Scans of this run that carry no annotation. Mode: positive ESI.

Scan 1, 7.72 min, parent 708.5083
Big peaks (> 25 %)	337.273,339.288,495.263,551.327,601.515,607.389,636.550,663.449,685.434,708.507
Mid-size peaks (5–25 %)	439.201,619.524
Small peaks (≤ 5 %)	383.137

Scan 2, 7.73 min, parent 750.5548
Big peaks (> 25 %)	721.501,750.555
Mid-size peaks (5–25 %)	495.260,551.326,580.534,601.518,607.388,663.450,708.508,721.580
Small peaks (≤ 5 %)	88.113,184.071,339.287,636.548,685.428

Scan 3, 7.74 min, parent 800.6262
Big peaks (> 25 %)	184.073
Mid-size peaks (5–25 %)	185.076,773.644,782.647
Small peaks (≤ 5 %)	602.583,620.593

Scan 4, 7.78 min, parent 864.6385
Big peaks (> 25 %)	833.643,848.648,864.639
Mid-size peaks (5–25 %)	184.073,774.572,790.618,814.628
Small peaks (≤ 5 %)	650.581

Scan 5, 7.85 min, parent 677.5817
Big peaks (> 25 %)	59.062,149.023,279.156,391.282
Mid-size peaks (5–25 %)	167.035,191.070,209.080,478.382,677.584
Small peaks (≤ 5 %)	207.064,478.415

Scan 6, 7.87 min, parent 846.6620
Big peaks (> 25 %)	184.073,772.617,788.612
Mid-size peaks (5–25 %)	631.620,730.572
Small peaks (≤ 5 %)	339.289,787.561

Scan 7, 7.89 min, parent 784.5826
Big peaks (> 25 %)	184.073,766.651,773.647,782.567,784.580
Mid-size peaks (5–25 %)	264.267,413.265,604.602
Small peaks (≤ 5 %)	586.590,601.523,622.610,723.496,725.506

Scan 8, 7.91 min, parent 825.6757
Big peaks (> 25 %)	184.072,813.680,821.645,825.664
Mid-size peaks (5–25 %)	638.581,762.569,763.603
Small peaks (≤ 5 %)	766.546,795.669,814.678

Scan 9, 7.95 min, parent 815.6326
Big peaks (> 25 %)	184.074,787.665
Mid-size peaks (5–25 %)	185.076,186.077
Small peaks (≤ 5 %)	797.676,813.068

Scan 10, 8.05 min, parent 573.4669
Big peaks (> 25 %)	59.063,449.335
Mid-size peaks (5–25 %)	449.286,573.467

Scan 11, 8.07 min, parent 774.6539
Big peaks (> 25 %)	184.072,339.288,603.531,638.568
Mid-size peaks (5–25 %)	621.542,663.454
Small peaks (≤ 5 %)	265.253,391.279,633.571,646.547,653.578

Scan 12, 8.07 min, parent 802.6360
Big peaks (> 25 %)	184.073,774.632,799.663
Mid-size peaks (5–25 %)	339.288,603.532,638.567,780.547,802.627
Small peaks (≤ 5 %)	185.076,780.614

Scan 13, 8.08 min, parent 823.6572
Big peaks (> 25 %)	184.073,774.632,799.660,802.674
Mid-size peaks (5–25 %)	339.289,603.531,638.565,780.554,802.621
Small peaks (≤ 5 %)	185.076,640.596,764.583,780.625,781.663,809.643,810.654,811.609,811.654

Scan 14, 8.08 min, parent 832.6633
Big peaks (> 25 %)	774.636,799.662,802.676,823.640,832.662
Mid-size peaks (5–25 %)	184.073,603.529,638.568,764.585,780.547,802.630,810.649
Small peaks (≤ 5 %)	339.287,626.582,640.607,649.511,751.578,773.503,776.588,781.658,809.641,811.648

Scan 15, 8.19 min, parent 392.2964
Big peaks (> 25 %)	149.023,150.026
Mid-size peaks (5–25 %)	167.034,168.037
Small peaks (≤ 5 %)	57.072,191.070,209.080,279.158,280.163

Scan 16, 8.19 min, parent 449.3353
Big peaks (> 25 %)	59.063,149.023,150.027
Mid-size peaks (5–25 %)	167.033,168.036,191.070,209.081,280.163,392.285,449.336
Small peaks (≤ 5 %)	192.073,210.085,279.159

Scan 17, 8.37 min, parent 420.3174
Big peaks (> 25 %)	149.023,391.285,413.265
Mid-size peaks (5–25 %)	167.035,191.071,209.082,279.156
Small peaks (≤ 5 %)	189.019,195.019,219.054,279.095,301.142

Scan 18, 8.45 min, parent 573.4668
Big peaks (> 25 %)	59.062,165.089,429.242,429.372
Mid-size peaks (5–25 %)	163.116,177.090,191.103,205.118,429.314,573.462
Small peaks (≤ 5 %)	59.086,135.081,145.115,149.093

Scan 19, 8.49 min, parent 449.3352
Big peaks (> 25 %)	59.063
Mid-size peaks (5–25 %)	383.328,449.337
Small peaks (≤ 5 %)	135.118

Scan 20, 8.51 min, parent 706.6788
Big peaks (> 25 %)	630.614,670.606,706.677
Mid-size peaks (5–25 %)	59.063,264.268,604.599,644.595,648.623,663.450,680.659
Small peaks (≤ 5 %)	282.281,381.298,607.390,612.601,680.584

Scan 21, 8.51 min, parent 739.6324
Big peaks (> 25 %)	630.616,670.607,706.678,739.630
Mid-size peaks (5–25 %)	59.063,264.267,604.598,644.593,648.623,663.444,680.663
Small peaks (≤ 5 %)	369.350,370.353,607.380,612.607,622.607,706.567

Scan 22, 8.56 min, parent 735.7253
Big peaks (> 25 %)	369.350,698.604,727.560,727.638
Mid-size peaks (5–25 %)	359.217
Small peaks (≤ 5 %)	370.358,605.542,645.539,645.594,663.566,735.724

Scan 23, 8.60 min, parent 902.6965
Big peaks (> 25 %)	778.604,837.678,902.694
Mid-size peaks (5–25 %)	654.612
Small peaks (≤ 5 %)	184.072,815.695

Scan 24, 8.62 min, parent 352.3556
Big peaks (> 25 %)	352.355
Mid-size peaks (5–25 %)	59.064,127.086

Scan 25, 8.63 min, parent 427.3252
Big peaks (> 25 %)	352.357
Mid-size peaks (5–25 %)	216.979,258.038,352.222
Small peaks (≤ 5 %)	156.139,180.960,203.124,222.002,264.269

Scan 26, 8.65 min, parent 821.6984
Big peaks (> 25 %)	758.567,821.705
Mid-size peaks (5–25 %)	184.073,758.221,762.633
Small peaks (≤ 5 %)	299.060,503.107,638.641

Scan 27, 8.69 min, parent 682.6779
Big peaks (> 25 %)	682.677
Mid-size peaks (5–25 %)	59.062,619.619,637.629,665.454
Small peaks (≤ 5 %)	264.266,265.271,369.348,370.352,497.262,553.333,601.606,606.621,609.392,618.612,624.622,637.659,647.571,680.485

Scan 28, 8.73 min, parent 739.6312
Big peaks (> 25 %)	672.621,739.632
Mid-size peaks (5–25 %)	59.063,632.631,650.642
Small peaks (≤ 5 %)	284.292,370.354,606.614,614.620,624.627,672.550

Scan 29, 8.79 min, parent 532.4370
Big peaks (> 25 %)	149.023,391.282,413.265
Mid-size peaks (5–25 %)	143.016,167.033,191.070,209.079,279.157,301.143
Small peaks (≤ 5 %)	55.020,329.212,411.956,413.299,515.407,515.427,532.437

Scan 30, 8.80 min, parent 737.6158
Big peaks (> 25 %)	703.560,727.559,737.615
Mid-size peaks (5–25 %)	59.063,359.217,369.350,618.616,722.605,727.639
Small peaks (≤ 5 %)	335.218,413.262,722.507,735.250

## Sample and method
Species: Homo sapiens
Study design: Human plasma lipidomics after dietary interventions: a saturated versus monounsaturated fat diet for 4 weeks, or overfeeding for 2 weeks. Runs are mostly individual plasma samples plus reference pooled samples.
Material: plasma
Project: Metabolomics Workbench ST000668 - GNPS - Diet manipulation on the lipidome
